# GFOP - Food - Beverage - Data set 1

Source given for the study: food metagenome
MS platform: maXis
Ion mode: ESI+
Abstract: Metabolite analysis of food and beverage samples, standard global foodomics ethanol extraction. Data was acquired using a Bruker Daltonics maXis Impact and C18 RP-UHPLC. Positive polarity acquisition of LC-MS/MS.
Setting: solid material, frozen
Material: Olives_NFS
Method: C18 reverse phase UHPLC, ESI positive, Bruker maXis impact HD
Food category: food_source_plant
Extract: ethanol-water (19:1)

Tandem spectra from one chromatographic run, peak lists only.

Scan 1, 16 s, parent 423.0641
strong (>30%): 203.053 365.105
medium (5-30%): 135.004 185.043 366.110
weak (<5%): 184.980 204.057 367.117

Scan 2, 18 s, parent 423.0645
strong (>30%): 203.053 365.106
medium (5-30%): 135.003 185.043 366.110
weak (<5%): 367.118

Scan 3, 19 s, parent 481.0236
strong (>30%): 203.053 365.106
medium (5-30%): 135.003 185.042 366.109
weak (<5%): 204.055 367.114

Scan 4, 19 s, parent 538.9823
strong (>30%): 365.106
medium (5-30%): 185.043 203.055 366.110
weak (<5%): 135.004 242.940 367.111

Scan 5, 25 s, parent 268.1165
strong (>30%): 120.081 138.092 164.072 182.084 250.108 268.119
medium (5-30%): 87.047 91.058 120.049 121.082 122.096 136.062 137.063 146.060 152.071 166.087 178.087 180.065 195.093 196.096 206.083 222.079 224.094 236.088 250.070 251.113 253.090
weak (<5%): 190.095 206.111

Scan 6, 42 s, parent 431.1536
strong (>30%): 431.152
medium (5-30%): 203.054 251.090 269.103
weak (<5%): 124.029 137.058 198.046 204.064 211.099 229.039 229.157 233.079 243.121 250.105 252.092 259.053 276.124 429.143 429.190

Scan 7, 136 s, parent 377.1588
strong (>30%): 207.064
medium (5-30%): 140.115 193.085 208.068
weak (<5%): 195.091 241.043 278.119

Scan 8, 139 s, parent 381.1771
strong (>30%): 140.119 207.064
medium (5-30%): 195.098 208.067 235.109 278.113 381.180
weak (<5%): 97.079 138.057 141.125 221.095 264.099 277.169

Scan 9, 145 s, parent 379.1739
strong (>30%): 207.063
medium (5-30%): 195.100 208.068

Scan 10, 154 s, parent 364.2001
strong (>30%): 195.100
medium (5-30%): 155.107 173.119 196.103
weak (<5%): 109.103 137.096 247.088

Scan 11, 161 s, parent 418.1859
strong (>30%): 418.186
medium (5-30%): 87.049 114.105 178.086 247.086 332.149 333.153 415.186 416.173

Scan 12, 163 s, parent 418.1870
strong (>30%): 418.186
medium (5-30%): 87.046 178.085 332.149 333.151 416.191
weak (<5%): 114.103 176.069 286.182 314.134 374.208 415.179
